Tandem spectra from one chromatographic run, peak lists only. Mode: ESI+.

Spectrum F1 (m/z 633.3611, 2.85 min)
m/z=183.127 | h=92 / m/z=211.125 | h=100 / m/z=242.133 | h=23 / m/z=292.116 | h=73 / m/z=293.101 | h=64 / m/z=310.128 | h=53 / m/z=339.193 | h=54 / m/z=452.281 | h=23 / m/z=520.273 | h=46 / m/z=633.360 | h=71

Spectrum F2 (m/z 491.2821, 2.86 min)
m/z=70.027 | h=11 / m/z=136.048 | h=39 / m/z=137.051 | h=4 / m/z=229.137 | h=100 / m/z=230.140 | h=17 / m/z=235.127 | h=16

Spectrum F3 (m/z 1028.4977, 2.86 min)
m/z=212.083 | h=34 / m/z=309.144 | h=12 / m/z=422.233 | h=28 / m/z=502.247 | h=100 / m/z=503.250 | h=22 / m/z=624.299 | h=11 / m/z=713.349 | h=94 / m/z=714.351 | h=35 / m/z=737.387 | h=22 / m/z=1028.496 | h=86

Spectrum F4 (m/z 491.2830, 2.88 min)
m/z=70.027 | h=17 / m/z=136.048 | h=50 / m/z=137.051 | h=6 / m/z=229.137 | h=100 / m/z=230.140 | h=17 / m/z=235.127 | h=16 / m/z=244.113 | h=5

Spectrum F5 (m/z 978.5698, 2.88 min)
m/z=244.113 | h=38 / m/z=245.115 | h=5 / m/z=426.229 | h=8 / m/z=440.245 | h=22 / m/z=511.322 | h=5 / m/z=539.317 | h=16 / m/z=707.448 | h=7 / m/z=735.442 | h=31 / m/z=736.446 | h=12 / m/z=978.567 | h=100

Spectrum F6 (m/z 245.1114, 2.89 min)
m/z=70.027 | h=14 / m/z=98.027 | h=27 / m/z=103.021 | h=10 / m/z=120.051 | h=95 / m/z=153.040 | h=12 / m/z=154.048 | h=100 / m/z=155.051 | h=6 / m/z=172.088 | h=17 / m/z=217.115 | h=7 / m/z=245.112 | h=9

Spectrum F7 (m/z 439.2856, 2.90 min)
m/z=70.027 | h=16 / m/z=86.061 | h=8 / m/z=98.027 | h=7 / m/z=126.026 | h=8 / m/z=183.127 | h=22 / m/z=211.125 | h=13 / m/z=229.137 | h=100 / m/z=230.140 | h=15 / m/z=326.196 | h=67 / m/z=327.199 | h=14

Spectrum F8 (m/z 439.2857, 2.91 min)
m/z=70.027 | h=21 / m/z=86.061 | h=10 / m/z=98.027 | h=8 / m/z=126.026 | h=9 / m/z=183.126 | h=21 / m/z=211.124 | h=13 / m/z=229.137 | h=100 / m/z=230.140 | h=15 / m/z=326.196 | h=64 / m/z=327.199 | h=14

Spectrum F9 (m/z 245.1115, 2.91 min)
m/z=70.027 | h=15 / m/z=98.027 | h=25 / m/z=103.022 | h=10 / m/z=120.051 | h=88 / m/z=121.054 | h=6 / m/z=153.040 | h=14 / m/z=154.048 | h=100 / m/z=172.089 | h=18 / m/z=217.115 | h=8 / m/z=245.111 | h=9

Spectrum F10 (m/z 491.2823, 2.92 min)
m/z=70.027 | h=27 / m/z=116.040 | h=43 / m/z=120.051 | h=33 / m/z=129.073 | h=31 / m/z=136.048 | h=29 / m/z=169.110 | h=29 / m/z=226.136 | h=25 / m/z=227.085 | h=23 / m/z=229.136 | h=24 / m/z=245.111 | h=100

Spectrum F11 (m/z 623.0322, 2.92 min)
m/z=331.943 | h=12 / m/z=393.962 | h=21 / m/z=413.971 | h=14 / m/z=415.965 | h=14 / m/z=455.983 | h=18 / m/z=475.990 | h=22 / m/z=477.985 | h=40 / m/z=540.004 | h=100 / m/z=558.015 | h=32 / m/z=623.032 | h=96

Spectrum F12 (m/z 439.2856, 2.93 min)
m/z=70.027 | h=24 / m/z=86.061 | h=11 / m/z=98.026 | h=9 / m/z=126.026 | h=10 / m/z=183.127 | h=19 / m/z=211.124 | h=13 / m/z=229.137 | h=100 / m/z=230.140 | h=16 / m/z=326.196 | h=61 / m/z=327.199 | h=14

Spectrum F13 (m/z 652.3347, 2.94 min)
m/z=136.048 | h=19 / m/z=183.127 | h=22 / m/z=211.125 | h=35 / m/z=233.111 | h=13 / m/z=261.108 | h=9 / m/z=279.120 | h=100 / m/z=280.123 | h=18 / m/z=374.198 | h=14 / m/z=442.191 | h=13 / m/z=652.334 | h=19

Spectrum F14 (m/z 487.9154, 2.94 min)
m/z=70.027 | h=25 / m/z=84.045 | h=30 / m/z=116.040 | h=100 / m/z=129.074 | h=46 / m/z=136.048 | h=29 / m/z=169.110 | h=34 / m/z=226.137 | h=41 / m/z=227.084 | h=45 / m/z=245.112 | h=22 / m/z=389.177 | h=23

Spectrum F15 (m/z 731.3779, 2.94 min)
m/z=116.040 | h=42 / m/z=129.074 | h=34 / m/z=169.110 | h=25 / m/z=226.136 | h=24 / m/z=227.084 | h=58 / m/z=326.160 | h=22 / m/z=389.177 | h=35 / m/z=673.842 | h=22 / m/z=674.346 | h=23 / m/z=731.378 | h=100

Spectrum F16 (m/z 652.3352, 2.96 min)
m/z=70.027 | h=11 / m/z=136.048 | h=22 / m/z=183.127 | h=25 / m/z=211.124 | h=35 / m/z=233.111 | h=14 / m/z=279.120 | h=100 / m/z=280.123 | h=17 / m/z=374.198 | h=12 / m/z=442.192 | h=10 / m/z=652.334 | h=18

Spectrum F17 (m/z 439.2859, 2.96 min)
m/z=70.027 | h=25 / m/z=86.061 | h=14 / m/z=126.026 | h=10 / m/z=183.127 | h=50 / m/z=211.124 | h=28 / m/z=229.137 | h=100 / m/z=230.139 | h=15 / m/z=272.121 | h=8 / m/z=326.196 | h=64 / m/z=327.199 | h=13

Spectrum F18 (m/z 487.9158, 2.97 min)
m/z=70.027 | h=35 / m/z=84.045 | h=26 / m/z=116.040 | h=100 / m/z=120.050 | h=27 / m/z=129.074 | h=52 / m/z=136.048 | h=33 / m/z=169.109 | h=45 / m/z=226.137 | h=46 / m/z=227.084 | h=55 / m/z=389.179 | h=26

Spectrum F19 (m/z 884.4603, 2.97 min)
m/z=229.081 | h=19 / m/z=342.173 | h=14 / m/z=516.282 | h=32 / m/z=517.283 | h=10 / m/z=521.269 | h=10 / m/z=597.270 | h=20 / m/z=682.359 | h=11 / m/z=710.356 | h=32 / m/z=711.357 | h=9 / m/z=884.459 | h=100

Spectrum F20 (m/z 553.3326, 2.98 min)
m/z=70.026 | h=7 / m/z=86.061 | h=5 / m/z=129.073 | h=6 / m/z=183.090 | h=5 / m/z=200.118 | h=27 / m/z=228.116 | h=7 / m/z=229.136 | h=84 / m/z=230.140 | h=13 / m/z=326.196 | h=100 / m/z=327.199 | h=22

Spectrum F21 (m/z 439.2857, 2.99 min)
m/z=70.027 | h=18 / m/z=86.061 | h=12 / m/z=116.040 | h=16 / m/z=183.127 | h=100 / m/z=184.130 | h=14 / m/z=211.124 | h=85 / m/z=212.128 | h=13 / m/z=229.137 | h=42 / m/z=324.216 | h=10 / m/z=326.196 | h=19

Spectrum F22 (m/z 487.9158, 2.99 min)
m/z=70.027 | h=29 / m/z=84.045 | h=27 / m/z=116.040 | h=100 / m/z=120.051 | h=24 / m/z=129.074 | h=48 / m/z=136.048 | h=31 / m/z=169.110 | h=31 / m/z=217.115 | h=20 / m/z=226.136 | h=35 / m/z=227.085 | h=38

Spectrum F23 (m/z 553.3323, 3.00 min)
m/z=70.027 | h=8 / m/z=129.073 | h=8 / m/z=200.119 | h=21 / m/z=211.124 | h=6 / m/z=228.116 | h=6 / m/z=229.137 | h=86 / m/z=230.140 | h=13 / m/z=247.095 | h=8 / m/z=326.196 | h=100 / m/z=327.198 | h=24

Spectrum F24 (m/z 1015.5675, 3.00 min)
m/z=244.149 | h=5 / m/z=337.213 | h=10 / m/z=365.209 | h=10 / m/z=608.376 | h=22 / m/z=609.380 | h=8 / m/z=640.367 | h=13 / m/z=772.409 | h=7 / m/z=1012.535 | h=12 / m/z=1013.533 | h=7 / m/z=1015.566 | h=100

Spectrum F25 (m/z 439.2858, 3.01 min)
m/z=70.027 | h=21 / m/z=86.061 | h=13 / m/z=116.040 | h=18 / m/z=183.127 | h=100 / m/z=184.130 | h=14 / m/z=211.124 | h=79 / m/z=212.128 | h=11 / m/z=229.137 | h=30 / m/z=324.216 | h=8 / m/z=326.196 | h=12

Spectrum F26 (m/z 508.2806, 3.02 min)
m/z=136.048 | h=70 / m/z=155.056 | h=26 / m/z=183.127 | h=25 / m/z=217.115 | h=47 / m/z=229.137 | h=100 / m/z=233.111 | h=22 / m/z=244.149 | h=59 / m/z=261.108 | h=22 / m/z=337.213 | h=50 / m/z=365.209 | h=32

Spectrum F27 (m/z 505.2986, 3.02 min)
m/z=70.027 | h=32 / m/z=136.048 | h=87 / m/z=155.056 | h=45 / m/z=183.127 | h=41 / m/z=217.114 | h=38 / m/z=229.137 | h=100 / m/z=244.149 | h=49 / m/z=252.119 | h=21 / m/z=337.213 | h=45 / m/z=365.209 | h=21

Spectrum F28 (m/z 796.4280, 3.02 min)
m/z=183.127 | h=40 / m/z=211.125 | h=30 / m/z=249.143 | h=15 / m/z=277.140 | h=13 / m/z=292.116 | h=43 / m/z=293.101 | h=38 / m/z=310.128 | h=48 / m/z=339.192 | h=59 / m/z=520.273 | h=100 / m/z=521.277 | h=36

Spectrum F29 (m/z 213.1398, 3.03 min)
m/z=70.027 | h=34 / m/z=72.042 | h=37 / m/z=84.046 | h=22 / m/z=86.062 | h=33 / m/z=98.026 | h=38 / m/z=114.061 | h=32 / m/z=138.099 | h=26 / m/z=140.116 | h=100 / m/z=154.048 | h=55 / m/z=211.122 | h=33

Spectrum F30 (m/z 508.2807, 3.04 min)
m/z=70.027 | h=25 / m/z=136.048 | h=65 / m/z=155.056 | h=27 / m/z=183.127 | h=23 / m/z=217.115 | h=33 / m/z=229.136 | h=100 / m/z=230.139 | h=20 / m/z=244.149 | h=42 / m/z=337.213 | h=35 / m/z=365.209 | h=23

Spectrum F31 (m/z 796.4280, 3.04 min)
m/z=183.127 | h=41 / m/z=211.124 | h=34 / m/z=249.143 | h=16 / m/z=277.140 | h=14 / m/z=292.116 | h=48 / m/z=293.101 | h=44 / m/z=310.128 | h=52 / m/z=339.192 | h=64 / m/z=520.273 | h=100 / m/z=521.277 | h=32

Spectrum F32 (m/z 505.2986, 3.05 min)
m/z=70.027 | h=43 / m/z=120.051 | h=29 / m/z=136.048 | h=99 / m/z=155.056 | h=74 / m/z=183.127 | h=52 / m/z=217.114 | h=42 / m/z=229.136 | h=100 / m/z=244.149 | h=49 / m/z=337.213 | h=57 / m/z=365.210 | h=25

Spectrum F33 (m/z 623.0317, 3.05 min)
m/z=331.942 | h=13 / m/z=393.963 | h=25 / m/z=413.970 | h=16 / m/z=415.966 | h=14 / m/z=455.982 | h=21 / m/z=475.989 | h=23 / m/z=477.985 | h=38 / m/z=540.004 | h=100 / m/z=558.015 | h=33 / m/z=623.032 | h=89

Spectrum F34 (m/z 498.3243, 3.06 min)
m/z=70.027 | h=5 / m/z=86.061 | h=7 / m/z=127.057 | h=49 / m/z=155.056 | h=100 / m/z=156.059 | h=12 / m/z=183.127 | h=8 / m/z=240.153 | h=20 / m/z=268.150 | h=28 / m/z=269.154 | h=6 / m/z=339.228 | h=9

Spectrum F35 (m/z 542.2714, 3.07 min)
m/z=70.027 | h=25 / m/z=120.051 | h=14 / m/z=129.074 | h=20 / m/z=136.048 | h=18 / m/z=169.109 | h=34 / m/z=197.108 | h=16 / m/z=226.136 | h=17 / m/z=263.124 | h=100 / m/z=264.127 | h=20 / m/z=326.159 | h=13

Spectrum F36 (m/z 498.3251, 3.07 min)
m/z=70.027 | h=8 / m/z=86.061 | h=9 / m/z=127.058 | h=50 / m/z=129.073 | h=7 / m/z=155.056 | h=100 / m/z=156.059 | h=9 / m/z=183.127 | h=11 / m/z=240.153 | h=21 / m/z=268.151 | h=28 / m/z=339.227 | h=10

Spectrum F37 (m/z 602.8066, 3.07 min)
m/z=70.027 | h=30 / m/z=116.040 | h=84 / m/z=120.051 | h=42 / m/z=136.048 | h=85 / m/z=159.088 | h=43 / m/z=217.114 | h=62 / m/z=226.137 | h=51 / m/z=227.085 | h=100 / m/z=245.112 | h=33 / m/z=376.161 | h=36

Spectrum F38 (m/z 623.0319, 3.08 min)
m/z=331.943 | h=12 / m/z=393.964 | h=24 / m/z=413.971 | h=15 / m/z=415.966 | h=13 / m/z=455.983 | h=18 / m/z=475.989 | h=22 / m/z=477.984 | h=38 / m/z=540.004 | h=100 / m/z=558.015 | h=32 / m/z=623.032 | h=91

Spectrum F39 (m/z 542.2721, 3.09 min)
m/z=70.027 | h=29 / m/z=84.045 | h=13 / m/z=120.051 | h=15 / m/z=129.074 | h=21 / m/z=136.048 | h=20 / m/z=169.110 | h=33 / m/z=197.108 | h=20 / m/z=226.137 | h=18 / m/z=263.123 | h=100 / m/z=264.127 | h=18

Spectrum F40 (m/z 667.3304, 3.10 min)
m/z=116.040 | h=99 / m/z=167.058 | h=23 / m/z=185.070 | h=47 / m/z=217.115 | h=84 / m/z=226.137 | h=44 / m/z=227.085 | h=100 / m/z=233.078 | h=66 / m/z=245.111 | h=45 / m/z=261.075 | h=25 / m/z=537.284 | h=24

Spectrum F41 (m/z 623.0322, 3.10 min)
m/z=331.943 | h=12 / m/z=393.962 | h=24 / m/z=413.970 | h=14 / m/z=415.966 | h=14 / m/z=455.983 | h=19 / m/z=475.989 | h=22 / m/z=477.986 | h=36 / m/z=540.004 | h=100 / m/z=558.015 | h=36 / m/z=623.031 | h=98

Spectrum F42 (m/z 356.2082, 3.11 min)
m/z=84.009 | h=33 / m/z=86.061 | h=100 / m/z=87.064 | h=6 / m/z=110.039 | h=8 / m/z=120.050 | h=8 / m/z=129.037 | h=49 / m/z=132.073 | h=34 / m/z=169.109 | h=7 / m/z=197.107 | h=87 / m/z=198.111 | h=8

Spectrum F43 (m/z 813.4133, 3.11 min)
m/z=211.125 | h=28 / m/z=263.124 | h=41 / m/z=312.180 | h=83 / m/z=330.192 | h=100 / m/z=431.243 | h=39 / m/z=482.293 | h=61 / m/z=641.386 | h=94 / m/z=642.392 | h=36 / m/z=811.495 | h=57 / m/z=813.412 | h=30

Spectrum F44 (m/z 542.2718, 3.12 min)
m/z=70.027 | h=29 / m/z=84.045 | h=12 / m/z=120.051 | h=17 / m/z=129.073 | h=23 / m/z=136.048 | h=21 / m/z=169.110 | h=36 / m/z=197.108 | h=17 / m/z=226.136 | h=19 / m/z=263.123 | h=100 / m/z=264.126 | h=18

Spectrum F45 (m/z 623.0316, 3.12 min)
m/z=331.943 | h=12 / m/z=393.962 | h=21 / m/z=413.970 | h=14 / m/z=415.966 | h=16 / m/z=455.983 | h=20 / m/z=475.990 | h=23 / m/z=477.985 | h=38 / m/z=540.003 | h=100 / m/z=558.015 | h=34 / m/z=623.032 | h=90

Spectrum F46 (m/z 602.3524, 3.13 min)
m/z=70.027 | h=17 / m/z=86.062 | h=14 / m/z=129.073 | h=12 / m/z=136.048 | h=14 / m/z=183.127 | h=45 / m/z=211.125 | h=55 / m/z=212.126 | h=10 / m/z=279.120 | h=100 / m/z=280.123 | h=20 / m/z=602.350 | h=13

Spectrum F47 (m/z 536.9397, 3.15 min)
m/z=70.027 | h=20 / m/z=84.045 | h=15 / m/z=129.073 | h=25 / m/z=136.048 | h=14 / m/z=169.110 | h=27 / m/z=217.115 | h=13 / m/z=226.137 | h=22 / m/z=263.123 | h=100 / m/z=264.127 | h=19 / m/z=389.178 | h=17

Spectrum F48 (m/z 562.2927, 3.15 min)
m/z=70.027 | h=11 / m/z=120.051 | h=19 / m/z=166.062 | h=11 / m/z=206.098 | h=13 / m/z=226.137 | h=15 / m/z=229.136 | h=10 / m/z=263.124 | h=100 / m/z=264.127 | h=19 / m/z=326.160 | h=11 / m/z=536.284 | h=18

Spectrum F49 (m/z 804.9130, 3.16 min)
m/z=129.074 | h=11 / m/z=166.062 | h=11 / m/z=226.137 | h=9 / m/z=240.117 | h=8 / m/z=263.124 | h=100 / m/z=264.127 | h=17 / m/z=326.160 | h=8 / m/z=389.178 | h=17 / m/z=588.302 | h=9 / m/z=804.913 | h=67

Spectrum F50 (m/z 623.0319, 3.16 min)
m/z=331.943 | h=11 / m/z=393.964 | h=19 / m/z=413.970 | h=14 / m/z=415.966 | h=14 / m/z=455.982 | h=19 / m/z=475.990 | h=22 / m/z=477.985 | h=37 / m/z=540.004 | h=100 / m/z=558.015 | h=35 / m/z=623.031 | h=92

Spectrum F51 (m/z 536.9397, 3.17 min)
m/z=70.027 | h=26 / m/z=84.045 | h=18 / m/z=120.051 | h=14 / m/z=129.074 | h=29 / m/z=136.048 | h=16 / m/z=169.110 | h=28 / m/z=226.137 | h=25 / m/z=263.124 | h=100 / m/z=264.127 | h=19 / m/z=389.178 | h=17

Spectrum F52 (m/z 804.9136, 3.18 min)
m/z=129.073 | h=12 / m/z=166.062 | h=13 / m/z=226.136 | h=8 / m/z=240.118 | h=8 / m/z=263.124 | h=100 / m/z=264.127 | h=19 / m/z=326.160 | h=8 / m/z=389.177 | h=17 / m/z=633.310 | h=8 / m/z=804.913 | h=56

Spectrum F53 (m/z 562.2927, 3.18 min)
m/z=70.027 | h=14 / m/z=120.051 | h=19 / m/z=166.062 | h=12 / m/z=217.114 | h=11 / m/z=226.137 | h=15 / m/z=263.124 | h=100 / m/z=264.126 | h=17 / m/z=326.160 | h=10 / m/z=373.215 | h=10 / m/z=536.284 | h=17

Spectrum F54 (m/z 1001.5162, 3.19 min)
m/z=230.096 | h=13 / m/z=337.214 | h=17 / m/z=365.210 | h=22 / m/z=594.324 | h=43 / m/z=595.326 | h=13 / m/z=741.394 | h=8 / m/z=744.408 | h=6 / m/z=772.406 | h=15 / m/z=773.406 | h=8 / m/z=1001.514 | h=100

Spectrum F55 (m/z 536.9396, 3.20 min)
m/z=70.027 | h=28 / m/z=84.045 | h=19 / m/z=129.074 | h=27 / m/z=169.110 | h=30 / m/z=211.124 | h=31 / m/z=215.119 | h=31 / m/z=226.137 | h=26 / m/z=229.137 | h=29 / m/z=263.123 | h=100 / m/z=264.127 | h=18

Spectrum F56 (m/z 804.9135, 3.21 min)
m/z=129.074 | h=11 / m/z=166.063 | h=10 / m/z=226.137 | h=8 / m/z=263.124 | h=100 / m/z=264.127 | h=15 / m/z=326.160 | h=7 / m/z=389.177 | h=18 / m/z=588.301 | h=7 / m/z=633.312 | h=8 / m/z=804.914 | h=61

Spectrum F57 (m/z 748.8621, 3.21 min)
m/z=166.062 | h=13 / m/z=196.040 | h=19 / m/z=217.115 | h=14 / m/z=226.138 | h=11 / m/z=263.124 | h=100 / m/z=264.127 | h=18 / m/z=277.071 | h=20 / m/z=341.171 | h=12 / m/z=714.385 | h=12 / m/z=746.445 | h=13

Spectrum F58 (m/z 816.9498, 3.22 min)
m/z=263.124 | h=38 / m/z=266.097 | h=24 / m/z=351.193 | h=99 / m/z=360.182 | h=22 / m/z=379.191 | h=54 / m/z=450.266 | h=33 / m/z=478.262 | h=61 / m/z=479.262 | h=21 / m/z=530.338 | h=22 / m/z=816.950 | h=100

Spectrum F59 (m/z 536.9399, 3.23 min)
m/z=70.027 | h=27 / m/z=84.045 | h=19 / m/z=129.074 | h=27 / m/z=136.048 | h=17 / m/z=169.110 | h=27 / m/z=217.115 | h=14 / m/z=226.137 | h=25 / m/z=263.124 | h=100 / m/z=264.127 | h=19 / m/z=389.178 | h=17

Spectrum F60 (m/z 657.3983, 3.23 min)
m/z=171.126 | h=9 / m/z=197.108 | h=5 / m/z=199.123 | h=14 / m/z=263.124 | h=49 / m/z=264.127 | h=8 / m/z=360.182 | h=100 / m/z=361.186 | h=25 / m/z=459.255 | h=5

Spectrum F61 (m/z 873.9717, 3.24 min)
m/z=266.098 | h=15 / m/z=351.194 | h=54 / m/z=352.198 | h=10 / m/z=379.189 | h=43 / m/z=380.192 | h=9 / m/z=450.268 | h=21 / m/z=478.262 | h=42 / m/z=479.266 | h=11 / m/z=591.351 | h=9 / m/z=873.971 | h=100

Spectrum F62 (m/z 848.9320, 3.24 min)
m/z=120.051 | h=5 / m/z=244.112 | h=24 / m/z=245.113 | h=5 / m/z=263.123 | h=15 / m/z=341.172 | h=100 / m/z=342.174 | h=19 / m/z=474.205 | h=8 / m/z=488.247 | h=5 / m/z=684.348 | h=15 / m/z=685.351 | h=6

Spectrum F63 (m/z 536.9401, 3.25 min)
m/z=70.027 | h=27 / m/z=84.045 | h=19 / m/z=120.051 | h=15 / m/z=129.073 | h=29 / m/z=136.048 | h=17 / m/z=169.109 | h=29 / m/z=226.137 | h=23 / m/z=263.124 | h=100 / m/z=264.127 | h=18 / m/z=389.177 | h=15

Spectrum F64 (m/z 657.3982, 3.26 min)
m/z=171.126 | h=8 / m/z=197.107 | h=5 / m/z=199.123 | h=14 / m/z=263.124 | h=49 / m/z=264.127 | h=9 / m/z=360.183 | h=100 / m/z=361.186 | h=24 / m/z=459.256 | h=4

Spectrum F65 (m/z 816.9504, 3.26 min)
m/z=266.099 | h=21 / m/z=351.193 | h=100 / m/z=352.196 | h=17 / m/z=379.189 | h=65 / m/z=380.193 | h=19 / m/z=450.265 | h=35 / m/z=478.262 | h=69 / m/z=479.264 | h=21 / m/z=530.339 | h=12 / m/z=816.951 | h=99

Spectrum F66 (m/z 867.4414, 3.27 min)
m/z=230.096 | h=40 / m/z=297.106 | h=9 / m/z=298.107 | h=10 / m/z=343.188 | h=11 / m/z=426.171 | h=100 / m/z=427.175 | h=26 / m/z=497.247 | h=17 / m/z=525.243 | h=63 / m/z=526.246 | h=21 / m/z=638.330 | h=16

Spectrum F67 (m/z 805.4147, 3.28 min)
m/z=70.027 | h=10 / m/z=129.074 | h=18 / m/z=166.062 | h=13 / m/z=226.138 | h=11 / m/z=244.111 | h=11 / m/z=263.124 | h=100 / m/z=264.128 | h=15 / m/z=360.181 | h=28 / m/z=389.178 | h=16 / m/z=805.416 | h=46

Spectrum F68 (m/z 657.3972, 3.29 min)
m/z=70.027 | h=12 / m/z=116.040 | h=18 / m/z=171.126 | h=9 / m/z=199.124 | h=17 / m/z=217.114 | h=14 / m/z=226.137 | h=18 / m/z=227.085 | h=18 / m/z=263.124 | h=59 / m/z=360.182 | h=100 / m/z=361.186 | h=22

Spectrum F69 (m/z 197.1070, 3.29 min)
m/z=70.027 | h=76 / m/z=98.027 | h=36 / m/z=98.942 | h=14 / m/z=111.996 | h=12 / m/z=124.083 | h=58 / m/z=141.112 | h=12 / m/z=153.040 | h=13 / m/z=154.048 | h=100 / m/z=169.109 | h=35 / m/z=197.107 | h=44

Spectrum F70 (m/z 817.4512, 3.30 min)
m/z=70.027 | h=31 / m/z=230.096 | h=31 / m/z=263.124 | h=100 / m/z=341.172 | h=21 / m/z=351.195 | h=33 / m/z=360.186 | h=38 / m/z=361.185 | h=38 / m/z=379.189 | h=27 / m/z=478.259 | h=26 / m/z=817.453 | h=30

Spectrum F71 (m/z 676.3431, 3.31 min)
m/z=70.027 | h=9 / m/z=104.021 | h=7 / m/z=120.051 | h=11 / m/z=166.062 | h=12 / m/z=217.114 | h=10 / m/z=226.137 | h=16 / m/z=263.124 | h=100 / m/z=264.127 | h=17 / m/z=376.161 | h=14 / m/z=676.341 | h=10

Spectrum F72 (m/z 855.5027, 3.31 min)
m/z=263.124 | h=18 / m/z=298.163 | h=17 / m/z=360.182 | h=100 / m/z=361.185 | h=22 / m/z=397.237 | h=33 / m/z=398.241 | h=8 / m/z=468.314 | h=7 / m/z=496.309 | h=36 / m/z=497.312 | h=10 / m/z=855.501 | h=15

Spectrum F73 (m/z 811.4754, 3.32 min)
m/z=155.056 | h=7 / m/z=254.134 | h=14 / m/z=263.124 | h=22 / m/z=325.212 | h=14 / m/z=353.209 | h=22 / m/z=360.182 | h=100 / m/z=361.185 | h=26 / m/z=424.286 | h=12 / m/z=452.281 | h=19 / m/z=811.475 | h=7

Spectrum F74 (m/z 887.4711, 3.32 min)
m/z=183.127 | h=8 / m/z=261.108 | h=9 / m/z=337.213 | h=32 / m/z=365.209 | h=49 / m/z=366.212 | h=9 / m/z=480.277 | h=56 / m/z=481.281 | h=13 / m/z=627.349 | h=10 / m/z=772.407 | h=15 / m/z=887.470 | h=100

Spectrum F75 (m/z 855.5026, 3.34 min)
m/z=263.124 | h=22 / m/z=296.184 | h=8 / m/z=298.164 | h=21 / m/z=360.183 | h=100 / m/z=361.186 | h=22 / m/z=397.237 | h=36 / m/z=398.241 | h=9 / m/z=496.310 | h=33 / m/z=497.313 | h=10 / m/z=855.502 | h=13

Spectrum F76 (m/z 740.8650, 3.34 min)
m/z=166.062 | h=10 / m/z=185.070 | h=8 / m/z=217.114 | h=20 / m/z=226.137 | h=15 / m/z=233.078 | h=14 / m/z=245.111 | h=12 / m/z=263.124 | h=100 / m/z=264.127 | h=16 / m/z=610.821 | h=8 / m/z=714.385 | h=12

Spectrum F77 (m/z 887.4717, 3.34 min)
m/z=252.118 | h=8 / m/z=261.108 | h=9 / m/z=337.213 | h=35 / m/z=365.209 | h=48 / m/z=366.213 | h=10 / m/z=480.277 | h=51 / m/z=481.281 | h=14 / m/z=627.350 | h=10 / m/z=772.405 | h=14 / m/z=887.471 | h=100

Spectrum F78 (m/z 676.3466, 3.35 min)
m/z=120.051 | h=18 / m/z=189.065 | h=38 / m/z=226.137 | h=13 / m/z=263.124 | h=100 / m/z=264.127 | h=19 / m/z=347.198 | h=14 / m/z=375.194 | h=30 / m/z=376.161 | h=14 / m/z=460.287 | h=39 / m/z=488.283 | h=29

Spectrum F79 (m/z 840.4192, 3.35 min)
m/z=209.072 | h=12 / m/z=226.101 | h=38 / m/z=244.113 | h=30 / m/z=263.124 | h=41 / m/z=341.172 | h=100 / m/z=342.175 | h=22 / m/z=434.198 | h=32 / m/z=531.254 | h=13 / m/z=644.341 | h=15 / m/z=840.417 | h=14

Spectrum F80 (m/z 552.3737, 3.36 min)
m/z=70.027 | h=10 / m/z=86.061 | h=6 / m/z=183.127 | h=38 / m/z=211.125 | h=50 / m/z=212.128 | h=7 / m/z=229.137 | h=100 / m/z=230.140 | h=15 / m/z=324.217 | h=10 / m/z=342.229 | h=5 / m/z=552.374 | h=9

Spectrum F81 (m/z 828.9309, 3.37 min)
m/z=226.100 | h=16 / m/z=244.113 | h=25 / m/z=341.172 | h=100 / m/z=342.175 | h=20 / m/z=434.198 | h=20 / m/z=526.267 | h=12 / m/z=644.340 | h=11 / m/z=645.344 | h=11 / m/z=673.339 | h=22 / m/z=674.342 | h=10

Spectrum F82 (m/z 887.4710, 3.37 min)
m/z=183.126 | h=10 / m/z=337.213 | h=35 / m/z=365.209 | h=51 / m/z=366.211 | h=10 / m/z=383.220 | h=14 / m/z=480.278 | h=55 / m/z=481.280 | h=14 / m/z=627.349 | h=14 / m/z=772.405 | h=13 / m/z=887.471 | h=100

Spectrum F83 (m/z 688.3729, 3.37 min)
m/z=116.040 | h=26 / m/z=169.110 | h=100 / m/z=197.107 | h=26 / m/z=338.124 | h=59 / m/z=409.201 | h=54 / m/z=410.204 | h=17 / m/z=437.197 | h=75 / m/z=438.200 | h=23 / m/z=550.286 | h=15 / m/z=568.333 | h=14

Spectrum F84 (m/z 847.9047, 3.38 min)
m/z=226.100 | h=6 / m/z=244.112 | h=8 / m/z=341.171 | h=29 / m/z=342.176 | h=6 / m/z=434.197 | h=7 / m/z=663.817 | h=9 / m/z=664.318 | h=6 / m/z=677.813 | h=10 / m/z=839.392 | h=5 / m/z=847.903 | h=100

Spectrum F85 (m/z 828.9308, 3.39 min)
m/z=226.101 | h=16 / m/z=244.113 | h=26 / m/z=341.172 | h=100 / m/z=342.175 | h=22 / m/z=434.197 | h=22 / m/z=526.266 | h=11 / m/z=644.339 | h=10 / m/z=645.343 | h=11 / m/z=673.339 | h=23 / m/z=674.341 | h=9

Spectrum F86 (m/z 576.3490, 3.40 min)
m/z=86.061 | h=28 / m/z=183.127 | h=26 / m/z=231.152 | h=37 / m/z=390.721 | h=31 / m/z=391.224 | h=18 / m/z=404.719 | h=77 / m/z=405.220 | h=39 / m/z=447.264 | h=25 / m/z=461.267 | h=40 / m/z=574.357 | h=100

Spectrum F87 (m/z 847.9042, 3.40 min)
m/z=226.100 | h=6 / m/z=244.111 | h=7 / m/z=263.123 | h=5 / m/z=341.172 | h=25 / m/z=434.197 | h=6 / m/z=663.817 | h=10 / m/z=664.316 | h=6 / m/z=677.814 | h=6 / m/z=839.391 | h=6 / m/z=847.902 | h=100

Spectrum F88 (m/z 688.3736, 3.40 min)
m/z=70.027 | h=37 / m/z=120.050 | h=31 / m/z=136.048 | h=29 / m/z=155.057 | h=29 / m/z=169.110 | h=100 / m/z=197.108 | h=27 / m/z=263.123 | h=29 / m/z=338.125 | h=51 / m/z=409.203 | h=42 / m/z=437.198 | h=50

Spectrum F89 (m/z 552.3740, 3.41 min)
m/z=70.027 | h=15 / m/z=86.061 | h=8 / m/z=183.127 | h=41 / m/z=184.130 | h=6 / m/z=211.124 | h=51 / m/z=212.128 | h=8 / m/z=229.137 | h=100 / m/z=230.140 | h=16 / m/z=324.216 | h=9 / m/z=552.375 | h=8

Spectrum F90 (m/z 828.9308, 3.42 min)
m/z=226.100 | h=17 / m/z=244.112 | h=24 / m/z=341.172 | h=100 / m/z=342.175 | h=20 / m/z=434.197 | h=19 / m/z=526.266 | h=10 / m/z=644.339 | h=10 / m/z=645.343 | h=11 / m/z=673.338 | h=23 / m/z=674.342 | h=10

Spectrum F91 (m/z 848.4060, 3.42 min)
m/z=226.100 | h=8 / m/z=244.112 | h=6 / m/z=341.172 | h=21 / m/z=434.198 | h=8 / m/z=663.815 | h=11 / m/z=664.314 | h=6 / m/z=677.812 | h=6 / m/z=678.315 | h=6 / m/z=839.392 | h=7 / m/z=848.406 | h=100

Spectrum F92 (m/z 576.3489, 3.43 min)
m/z=86.061 | h=47 / m/z=183.127 | h=36 / m/z=211.124 | h=32 / m/z=231.152 | h=58 / m/z=263.123 | h=32 / m/z=390.720 | h=33 / m/z=404.719 | h=100 / m/z=405.220 | h=68 / m/z=461.264 | h=34 / m/z=574.355 | h=30

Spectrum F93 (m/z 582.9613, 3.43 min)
m/z=70.027 | h=20 / m/z=110.040 | h=19 / m/z=129.074 | h=20 / m/z=169.109 | h=17 / m/z=211.125 | h=16 / m/z=217.114 | h=16 / m/z=226.135 | h=17 / m/z=245.111 | h=19 / m/z=263.123 | h=100 / m/z=264.127 | h=19

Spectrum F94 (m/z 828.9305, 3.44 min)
m/z=226.101 | h=17 / m/z=244.113 | h=25 / m/z=341.172 | h=100 / m/z=342.175 | h=20 / m/z=434.198 | h=21 / m/z=526.266 | h=12 / m/z=644.341 | h=10 / m/z=645.345 | h=11 / m/z=673.340 | h=23 / m/z=674.342 | h=10

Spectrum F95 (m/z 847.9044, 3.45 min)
m/z=209.073 | h=5 / m/z=226.101 | h=7 / m/z=341.171 | h=14 / m/z=434.199 | h=5 / m/z=663.815 | h=8 / m/z=664.316 | h=7 / m/z=677.812 | h=5 / m/z=783.872 | h=5 / m/z=839.390 | h=6 / m/z=847.904 | h=100

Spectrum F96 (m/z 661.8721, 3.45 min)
m/z=245.096 | h=100 / m/z=246.100 | h=15 / m/z=298.164 | h=10 / m/z=342.170 | h=9 / m/z=360.182 | h=13 / m/z=397.237 | h=16 / m/z=455.260 | h=9 / m/z=496.310 | h=18 / m/z=583.323 | h=18 / m/z=584.327 | h=8

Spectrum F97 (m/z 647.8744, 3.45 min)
m/z=183.127 | h=8 / m/z=197.108 | h=6 / m/z=211.125 | h=10 / m/z=263.124 | h=55 / m/z=264.128 | h=10 / m/z=360.182 | h=100 / m/z=361.186 | h=21 / m/z=440.249 | h=6 / m/z=523.287 | h=7 / m/z=541.296 | h=13

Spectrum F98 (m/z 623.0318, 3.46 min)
m/z=331.942 | h=12 / m/z=393.963 | h=20 / m/z=413.970 | h=13 / m/z=415.965 | h=13 / m/z=455.982 | h=19 / m/z=475.990 | h=21 / m/z=477.985 | h=37 / m/z=540.003 | h=100 / m/z=558.014 | h=30 / m/z=623.032 | h=88

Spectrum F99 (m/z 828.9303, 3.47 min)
m/z=226.101 | h=17 / m/z=244.113 | h=26 / m/z=341.172 | h=100 / m/z=342.174 | h=20 / m/z=434.198 | h=19 / m/z=526.268 | h=12 / m/z=644.340 | h=11 / m/z=645.343 | h=10 / m/z=673.340 | h=21 / m/z=674.343 | h=9

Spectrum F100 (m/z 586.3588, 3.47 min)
m/z=70.027 | h=13 / m/z=110.040 | h=6 / m/z=183.127 | h=34 / m/z=211.125 | h=44 / m/z=212.127 | h=7 / m/z=217.115 | h=6 / m/z=263.124 | h=100 / m/z=264.127 | h=20 / m/z=324.217 | h=9 / m/z=586.359 | h=10

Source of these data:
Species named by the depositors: Skin microbe isolates
Instrument: impact HD
Setting: human skin isolate
Material: culture extract of skin isolate
Extract: SPE HLB, 100% MeOH elution
Medium: TSB
Data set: Human Skin Microbiome Isolates
Keywords: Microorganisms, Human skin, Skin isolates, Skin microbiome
